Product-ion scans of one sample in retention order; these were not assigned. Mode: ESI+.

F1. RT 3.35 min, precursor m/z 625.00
# S >40%
349.184
# M 10-40%
112.112 177.098 276.196 350.188
# W <10%
114.092 120.080 160.073 176.107 245.135 258.185 363.163 365.158 387.224

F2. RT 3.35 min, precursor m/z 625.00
# S >40%
349.184
# M 10-40%
112.112 350.187
# W <10%
114.092 120.080 160.073 166.086 177.098 215.116 245.136 276.196 363.163 365.159 387.224

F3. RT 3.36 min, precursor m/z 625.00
# S >40%
349.184
# M 10-40%
112.112 350.188
# W <10%
100.112 114.092 120.081 160.073 166.087 177.098 215.114 245.136 363.163 365.158 470.370

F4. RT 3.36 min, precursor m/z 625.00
# S >40%
349.184
# M 10-40%
112.112 245.137 350.187
# W <10%
114.092 120.080 160.073 177.098 199.100 215.115 259.115 363.163 365.158 470.371

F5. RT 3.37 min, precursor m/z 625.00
# S >40%
349.184
# M 10-40%
112.113 350.187
# W <10%
114.092 120.081 160.074 177.098 198.092 199.099 215.115 245.136 259.114 363.163 365.158

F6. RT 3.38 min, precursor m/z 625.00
# S >40%
349.184
# M 10-40%
112.112 350.188
# W <10%
114.092 120.080 160.074 177.099 198.092 199.099 214.124 215.116 245.136 363.164 365.158

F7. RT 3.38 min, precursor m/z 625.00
# S >40%
349.184
# M 10-40%
112.112 350.188
# W <10%
114.092 120.081 160.073 177.098 198.092 199.099 214.124 215.117 245.136 363.164 365.158

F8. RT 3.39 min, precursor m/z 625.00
# S >40%
349.184
# M 10-40%
112.112 198.092 199.099 350.187
# W <10%
83.060 114.092 120.081 177.098 214.124 215.116 245.136 363.163 365.158

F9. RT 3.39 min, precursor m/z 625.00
# S >40%
349.184
# M 10-40%
112.112 199.099 350.187 363.163
# W <10%
83.060 114.092 120.081 177.098 198.092 214.124 215.118 245.137 365.158

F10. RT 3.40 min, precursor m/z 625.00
# S >40%
349.184
# M 10-40%
112.113 350.187 363.163
# W <10%
114.092 166.086 177.099 198.092 199.099 214.124 245.137 305.157 349.373 365.159

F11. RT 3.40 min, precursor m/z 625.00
# S >40%
349.184
# M 10-40%
112.112 350.189
# W <10%
100.113 114.092 120.080 166.086 177.099 199.099 213.092 245.136 305.158 363.163 365.158

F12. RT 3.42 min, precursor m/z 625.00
# S >40%
349.184
# M 10-40%
112.112 350.188
# W <10%
100.112 114.092 120.080 160.073 177.098 191.082 215.114 245.137 333.265 349.373 365.158

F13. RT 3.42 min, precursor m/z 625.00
# S >40%
349.183
# M 10-40%
112.112 114.092 177.098 245.136 333.264 350.187
# W <10%
120.080 135.081 160.072 191.082 215.114 365.158 394.230

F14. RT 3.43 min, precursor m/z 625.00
# S >40%
112.112 349.184
# M 10-40%
114.092 120.080 135.081 149.024 160.073 177.098 191.083 215.114 245.136 333.265 350.188 394.231

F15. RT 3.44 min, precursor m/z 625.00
# S >40%
112.112
# M 10-40%
114.092 120.080 135.081 149.024 160.074 177.098 179.155 191.082 215.114 245.136 333.264 349.183 394.232

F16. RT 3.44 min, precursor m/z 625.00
# S >40%
112.112 191.082
# M 10-40%
97.075 114.092 120.081 149.024 160.073 177.098 179.154 215.114 245.136 349.185 394.231 461.200

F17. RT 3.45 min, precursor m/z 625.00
# S >40%
112.112 191.082
# M 10-40%
97.076 114.092 120.081 149.024 160.073 177.097 179.154 215.115 234.151 307.130 394.230 461.201

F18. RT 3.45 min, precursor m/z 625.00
# S >40%
112.112 191.082
# M 10-40%
114.091 120.081 146.095 149.024 160.073 177.098 179.155 215.114 234.149 245.136 394.231 461.199

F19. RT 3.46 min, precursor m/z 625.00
# S >40%
112.112
# M 10-40%
109.074 114.092 120.081 128.067 146.096 160.072 177.098 179.154 191.082 215.114 234.150 245.136 394.231

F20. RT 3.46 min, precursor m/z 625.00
# S >40%
112.112
# M 10-40%
91.054 107.050 109.075 114.092 120.080 135.081 136.076 160.073 177.098 191.081 245.135 275.146 394.231

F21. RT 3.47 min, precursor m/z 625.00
# S >40%
112.112
# M 10-40%
91.054 107.051 108.081 114.091 120.080 135.081 136.077 160.073 177.098 215.114 245.136 275.147 394.230

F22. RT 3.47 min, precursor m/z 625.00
# S >40%
112.112
# M 10-40%
91.054 108.081 114.091 120.081 135.081 136.077 160.074 177.098 215.114 245.135 275.147 313.071 394.231

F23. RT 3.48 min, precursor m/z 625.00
# S >40%
112.112
# M 10-40%
114.091 120.080 135.081 160.073 177.098 210.185 215.114 275.146 313.071 394.231 479.284 506.331
# W <10%
91.054

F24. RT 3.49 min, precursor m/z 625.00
# S >40%
112.112
# M 10-40%
114.092 120.080 160.072 177.097 184.075 210.185 215.115 227.176 313.072 319.173 394.231 479.284 506.332

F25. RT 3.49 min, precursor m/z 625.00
# S >40%
112.113 394.231
# M 10-40%
114.092 120.080 160.074 177.098 210.185 215.115 227.175 313.071 319.173 471.354 479.284 506.332

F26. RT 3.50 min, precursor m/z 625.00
# S >40%
112.112 114.092 394.231
# M 10-40%
95.086 120.080 177.098 210.185 215.117 227.175 287.111 313.072 319.173 395.234 471.355

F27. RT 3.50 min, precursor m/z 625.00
# S >40%
112.112 114.092 394.231
# M 10-40%
95.086 120.080 160.073 177.098 215.116 227.175 228.161 319.173 395.234 471.354 506.330

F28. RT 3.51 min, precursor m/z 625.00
# S >40%
112.112 114.092 394.231
# M 10-40%
95.085 120.081 135.081 177.098 215.115 227.175 287.111 313.071 319.172 471.353 506.331

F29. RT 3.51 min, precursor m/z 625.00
# S >40%
112.112
# M 10-40%
114.091 120.080 135.081 177.098 287.111 313.071 319.172 394.231 506.330
# W <10%
95.086 160.073 383.153 538.287

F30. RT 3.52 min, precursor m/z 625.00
# S >40%
112.112
# M 10-40%
114.092 120.080 177.098 215.116 313.071 319.173 383.153 394.231 506.331
# W <10%
91.054 135.081 160.074 287.111

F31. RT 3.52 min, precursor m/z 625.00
# S >40%
112.112
# M 10-40%
114.092 120.080 177.097 287.111 313.071 319.173 394.231 506.330
# W <10%
135.081 215.115 264.196 383.154 407.189

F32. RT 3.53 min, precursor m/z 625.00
# S >40%
112.112
# M 10-40%
114.092 120.081 177.097 287.111 313.071 319.173 394.230 506.332
# W <10%
135.081 215.113 264.195 407.189 471.353

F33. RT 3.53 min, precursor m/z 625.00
# S >40%
112.112 319.173
# M 10-40%
114.091 120.080 160.074 177.098 215.116 287.111 313.071 394.231 407.189 433.205 471.354 506.331

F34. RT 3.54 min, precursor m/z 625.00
# S >40%
112.112 114.092 319.173 394.231
# M 10-40%
120.081 177.098 215.116 249.197 287.111 313.071 407.189 433.204 471.354 506.331

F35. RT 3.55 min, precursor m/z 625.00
# S >40%
112.112 114.092 319.172 394.231
# M 10-40%
120.081 177.098 215.117 287.110 320.180 395.233 407.189 433.204 471.354 506.331

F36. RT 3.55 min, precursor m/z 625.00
# S >40%
112.112 114.092 319.173 394.231
# M 10-40%
120.081 126.128 177.097 215.117 287.110 372.248 395.233 407.189 471.354 506.331

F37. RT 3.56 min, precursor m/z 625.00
# S >40%
112.112 114.092 319.173 394.230
# M 10-40%
126.128 177.099 215.118 228.159 287.110 393.210 395.233 407.188 471.354 506.331

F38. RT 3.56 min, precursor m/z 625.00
# S >40%
112.112 114.092 394.230 506.331
# M 10-40%
120.080 126.128 177.098 228.159 319.173 393.210 395.232 407.189 471.354 583.454

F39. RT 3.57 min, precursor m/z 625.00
# S >40%
112.112 114.091 393.209 394.228 407.189 506.331
# M 10-40%
120.080 177.098 215.118 228.159 319.172 399.147 471.353 583.454

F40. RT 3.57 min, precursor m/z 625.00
# S >40%
112.112 393.209 394.225
# M 10-40%
100.112 114.091 120.081 177.098 215.119 228.160 399.147 407.189 471.353 506.330 583.453

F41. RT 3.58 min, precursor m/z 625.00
# S >40%
112.112 393.209
# M 10-40%
114.092 394.223 399.147 407.189 471.354 506.331
# W <10%
100.112 177.098 228.160 313.071 395.225 409.184

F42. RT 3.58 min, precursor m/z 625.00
# S >40%
393.209
# M 10-40%
112.112 114.092 394.222 407.189 471.354 506.331
# W <10%
177.097 228.160 313.071 395.226 399.148 409.185 507.334

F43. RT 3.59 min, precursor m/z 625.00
# S >40%
393.209
# M 10-40%
112.112 114.092 394.223 471.354 506.331
# W <10%
177.099 228.160 313.071 395.225 407.189 409.183 484.350 507.334

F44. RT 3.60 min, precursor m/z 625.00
# S >40%
393.210
# M 10-40%
112.112 114.092 394.222 506.332
# W <10%
177.099 228.160 313.071 395.225 407.189 409.184 471.354 484.350 507.334

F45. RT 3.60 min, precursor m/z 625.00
# S >40%
393.210
# M 10-40%
112.112 394.220 506.331
# W <10%
114.092 126.128 177.099 228.160 313.071 395.222 407.189 409.184 471.354 507.334

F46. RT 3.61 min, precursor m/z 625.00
# S >40%
393.210
# M 10-40%
112.112 394.218 506.331
# W <10%
114.092 177.099 228.160 313.071 393.411 395.221 407.189 409.184 471.353 507.335

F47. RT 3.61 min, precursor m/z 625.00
# S >40%
393.210
# M 10-40%
112.112 394.217 506.331
# W <10%
114.092 177.099 184.074 313.071 393.410 395.219 407.189 409.184 471.354 507.334

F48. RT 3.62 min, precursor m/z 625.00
# S >40%
393.210
# M 10-40%
112.113 394.218 506.332
# W <10%
114.092 177.100 313.071 362.241 393.411 395.220 407.190 409.184 484.351 507.334

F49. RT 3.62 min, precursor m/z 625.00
# S >40%
393.210
# M 10-40%
112.112 394.219 506.332
# W <10%
114.092 177.100 210.150 313.072 340.260 362.240 395.221 407.189 409.184 507.334

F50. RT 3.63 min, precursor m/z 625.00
# S >40%
393.210
# M 10-40%
112.112 394.219 506.331
# W <10%
114.092 133.086 177.101 184.074 210.150 362.241 393.411 395.222 407.189 409.184

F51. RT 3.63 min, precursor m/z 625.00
# S >40%
393.210
# M 10-40%
112.112 394.219 409.184
# W <10%
89.060 114.092 133.086 177.101 184.074 210.149 289.163 313.071 407.189 506.332

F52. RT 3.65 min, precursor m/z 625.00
# S >40%
393.210
# M 10-40%
112.112 394.215
# W <10%
114.092 133.086 177.100 289.162 362.241 393.410 395.216 407.189 409.184 471.354 506.331

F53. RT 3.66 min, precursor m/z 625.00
# S >40%
393.210
# M 10-40%
112.112 289.163 362.242 394.215 506.331
# W <10%
114.092 149.024 177.099 227.176 322.249 340.259 407.189 409.183

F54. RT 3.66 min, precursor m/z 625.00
# S >40%
112.112 289.163 393.209
# M 10-40%
107.050 114.092 149.024 177.098 227.175 322.248 340.260 362.241 394.214 506.331 583.455

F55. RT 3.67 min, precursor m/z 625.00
# S >40%
112.112 289.163 362.241 393.210 506.331
# M 10-40%
107.050 114.092 149.024 177.097 303.142 313.071 340.259 507.334 583.453

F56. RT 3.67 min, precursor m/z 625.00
# S >40%
112.112 289.163 506.332
# M 10-40%
107.050 114.092 120.081 137.071 149.024 177.098 303.141 313.071 362.241 393.208 583.454

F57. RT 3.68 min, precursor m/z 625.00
# S >40%
112.112 289.163 506.331
# M 10-40%
114.092 120.081 149.024 177.098 273.130 290.166 303.142 313.071 493.299 507.335 583.453

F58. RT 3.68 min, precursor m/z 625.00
# S >40%
112.112 289.163 506.332
# M 10-40%
114.092 120.081 149.024 177.097 273.131 290.166 303.143 313.072 484.349 493.299 507.334

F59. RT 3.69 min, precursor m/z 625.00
# S >40%
112.112 289.162 506.331
# M 10-40%
114.092 149.024 177.097 290.166 303.142 313.071 484.349 493.300 507.334
# W <10%
210.149 413.164

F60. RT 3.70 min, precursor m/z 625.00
# S >40%
112.112 289.162 506.331
# M 10-40%
114.092 149.024 177.098 290.167 303.141 313.071 413.164 484.349 493.299 507.334
# W <10%
210.150

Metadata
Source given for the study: cover crops
Material: root exudate
Setting: hydroponic
Method: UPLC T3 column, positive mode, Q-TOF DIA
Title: CoverCrop RootExudates LCMS/MS DIA
